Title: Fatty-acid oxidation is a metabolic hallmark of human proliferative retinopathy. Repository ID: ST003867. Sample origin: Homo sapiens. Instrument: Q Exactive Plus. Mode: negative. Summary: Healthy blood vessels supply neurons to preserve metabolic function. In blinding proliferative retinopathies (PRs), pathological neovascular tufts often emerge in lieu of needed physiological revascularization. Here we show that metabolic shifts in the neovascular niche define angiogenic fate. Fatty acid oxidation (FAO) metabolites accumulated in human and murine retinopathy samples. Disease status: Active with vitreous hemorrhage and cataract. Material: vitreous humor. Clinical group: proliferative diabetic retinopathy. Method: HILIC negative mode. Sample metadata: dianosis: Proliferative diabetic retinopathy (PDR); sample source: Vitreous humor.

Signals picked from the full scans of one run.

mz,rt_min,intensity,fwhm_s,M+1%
385.081,1.87,2.2e5,5,-
179.045,1.87,2.2e5,5,-
128.047,1.87,1.5e5,6,-
83.014,1.88,8.9e5,3,-
179.070,1.88,1.5e5,2,-
564.345,1.90,1.4e5,3,-
179.048,1.90,7.6e5,4,-
107.035,1.90,1.6e6,3,-
125.024,1.91,1.9e6,3,-
212.092,1.91,1.4e5,2,-
163.113,1.92,2.3e5,1,-
87.045,1.93,6.1e5,6,-
218.103,1.93,3.2e5,13,-
113.020,1.93,2.7e5,3,-
101.021,1.93,2.2e5,2,-
179.069,1.93,1.9e5,3,-
169.018,1.93,1.7e5,3,-
144.038,1.93,1.4e6,6,-
217.038,1.93,1.9e5,2,-
211.109,1.93,1.7e5,2,-
108.996,1.94,1.2e6,9,-
79.650,1.94,2.7e5,18,-
100.156,1.94,2.4e5,18,-
156.991,1.94,1.5e5,3,-
113.021,1.94,2.1e5,2,-
179.043,1.95,2.5e5,6,-
171.028,1.95,2.9e5,6,-
595.137,1.96,1.6e5,1,-
99.006,1.96,1.5e5,2,-
87.045,1.96,8.0e5,10,-
119.039,1.96,4.4e5,8,-
517.159,1.96,2.2e5,2,-
84.009,1.96,1.8e5,2,-
113.020,1.97,2.8e5,3,-
463.328,1.97,2.5e5,19,-
145.039,1.97,2.4e5,6,-
143.029,1.97,2.0e5,2,-
83.014,1.97,1.7e6,7,-
103.029,1.97,2.7e5,2,-
143.041,1.97,1.9e5,4,-
91.029,1.98,6.2e5,14,-
403.082,1.98,3.5e5,10,-
381.102,1.98,2.9e5,3,-
264.072,1.98,1.7e5,2,-
120.038,1.98,1.9e6,15,-
115.040,1.98,9.3e5,15,-
81.035,1.98,4.9e5,12,-
321.081,1.98,4.3e5,16,-
293.176,1.98,2.3e5,3,-
228.160,1.98,2.1e5,3,-
103.004,1.98,1.7e5,1,-
270.091,1.98,1.5e5,2,-
201.038,1.99,4.7e5,16,-
72.993,1.99,3.1e5,11,-
103.040,1.99,1.5e5,1,-
99.045,2.00,6.5e5,12,-
218.033,2.00,4.7e5,22,-
361.125,2.00,3.7e5,9,-
153.017,2.00,8.6e5,20,-
96.017,2.00,3.1e5,10,-
305.082,2.00,1.5e5,5,-
264.160,2.00,1.7e5,3,-
384.069,2.01,1.3e6,13,-
212.067,2.01,4.0e5,3,-
341.109,2.01,1.9e5,3,-
595.138,2.01,1.5e5,3,-
97.029,2.01,9.7e5,15,-
261.059,2.01,8.1e5,17,-
299.098,2.01,7.9e5,12,-
163.050,2.01,4.3e5,10,-
121.039,2.01,4.2e5,12,-
88.004,2.01,1.6e5,3,-
83.014,2.02,1.8e6,2,-
221.012,2.02,6.0e5,17,-
517.159,2.02,2.7e5,4,-
564.133,2.02,2.7e5,5,-
178.087,2.02,1.5e5,2,-
714.365,2.02,1.6e5,8,-
191.056,2.02,1.5e5,1,-
167.002,2.02,1.4e5,4,-
105.019,2.03,3.5e5,13,-
203.002,2.03,1.5e5,2,-
402.079,2.03,1.8e6,13,-
269.088,2.03,1.0e6,18,-
403.072,2.03,3.4e5,4,-
298.990,2.03,3.2e5,15,-
479.053,2.03,3.2e5,9,-
117.019,2.03,1.9e5,9,-
240.081,2.04,8.7e5,13,22
75.009,2.04,4.5e5,12,-
99.009,2.04,3.8e5,11,-
102.028,2.04,1.6e6,9,-
73.029,2.04,1.5e6,17,-
113.029,2.04,3.5e5,1,-
179.069,2.04,2.8e5,6,-
435.297,2.04,2.2e5,3,-
374.146,2.04,2.0e5,7,-
239.023,2.04,5.8e5,16,-
115.029,2.04,4.3e5,11,-
201.026,2.04,2.5e5,1,-
153.188,2.04,2.2e5,16,-
225.062,2.05,1.0e6,17,-
563.130,2.05,1.0e6,12,-
369.111,2.05,2.9e5,6,-
385.062,2.05,2.7e5,9,-
419.087,2.05,1.9e5,3,-
311.169,2.05,1.7e5,2,-
114.031,2.06,2.2e5,6,-
270.091,2.06,1.7e5,1,-
323.044,2.06,1.5e5,11,-
113.027,2.07,6.8e5,2,-
547.168,2.07,2.5e5,2,-
133.051,2.07,2.0e5,6,-
195.086,2.07,2.3e5,9,-
280.979,2.07,1.7e5,7,-
143.041,2.07,1.7e5,2,-
157.037,2.07,1.5e6,6,-
119.039,2.07,2.5e5,3,-
211.082,2.07,2.1e5,5,-
221.067,2.08,6.7e5,11,-
242.176,2.08,6.1e5,16,18
385.071,2.08,2.3e5,3,-
97.004,2.08,1.8e5,2,-
194.082,2.09,1.9e6,14,-
179.067,2.09,4.2e5,3,-
239.040,2.09,1.5e5,2,-
238.039,2.09,1.5e5,2,-
311.099,2.09,2.5e5,6,-
101.021,2.10,2.2e5,3,-
265.148,2.11,2.3e5,9,-
242.052,2.11,1.0e6,30,-
293.176,2.11,2.7e5,6,-
108.996,2.12,1.7e6,3,-
309.171,2.12,2.3e5,9,-
113.020,2.12,2.1e5,2,-
119.038,2.13,1.8e5,4,-
244.059,2.14,2.1e5,9,-
84.009,2.14,2.0e5,8,-
255.144,2.14,1.4e5,5,-
137.036,2.15,4.6e5,8,-
212.061,2.15,2.3e5,3,-
183.041,2.16,2.8e5,7,-
116.072,2.16,1.7e5,3,-
76.970,2.17,8.1e5,6,-
347.075,2.17,1.9e5,6,-
423.126,2.17,1.5e5,4,-
186.655,2.18,1.5e5,6,-
212.065,2.21,6.4e5,29,-
212.066,2.21,6.7e5,30,-
325.066,2.21,1.7e5,6,-
85.029,2.22,1.1e6,3,-
123.012,2.22,7.8e5,7,-
212.061,2.22,2.4e5,12,-
265.044,2.22,1.4e5,7,-
115.040,2.22,1.4e5,3,-
131.035,2.23,9.3e5,3,-
302.045,2.23,1.8e5,6,-
86.000,2.24,4.7e5,15,-
306.058,2.24,1.4e5,6,-
156.944,2.25,1.7e5,4,-
175.036,2.25,1.5e5,7,-
202.987,2.26,1.6e5,13,-
100.934,2.26,6.0e5,5,-
212.092,2.26,1.6e5,12,-
123.012,2.27,8.6e5,5,-
119.017,2.27,6.0e5,6,-
90.986,2.27,8.4e5,4,-
201.989,2.27,2.1e5,16,13
241.093,2.28,3.8e5,10,5
341.109,2.28,9.0e5,11,13
275.054,2.28,2.5e5,16,-
205.160,2.28,1.8e5,12,-
143.035,2.29,6.7e5,9,-
325.114,2.29,1.8e5,10,-
95.980,2.29,1.7e5,8,-
188.978,2.29,1.4e5,14,-
130.087,2.29,8.0e5,2,-
400.092,2.29,2.9e5,14,-
330.998,2.29,1.7e5,14,-
71.014,2.30,8.1e5,3,-
286.046,2.31,1.6e5,10,-
119.035,2.33,8.0e5,2,-
119.017,2.33,6.6e5,4,-
168.963,2.34,1.3e6,10,-
175.051,2.34,2.2e5,14,-
254.961,2.34,2.2e5,15,-
233.924,2.34,2.0e5,11,-
123.012,2.34,7.9e5,2,-
175.035,2.35,1.8e5,6,-
146.082,2.35,8.2e5,2,-
90.986,2.35,8.1e5,8,-
71.014,2.35,6.1e5,5,-
345.014,2.35,1.7e5,9,-
260.956,2.35,1.6e5,10,-
101.024,2.35,9.2e5,2,-
119.035,2.35,7.4e5,7,-
267.036,2.35,4.5e5,37,-
129.019,2.35,2.6e5,7,-
123.012,2.36,7.9e5,26,-
351.094,2.37,1.8e5,10,-
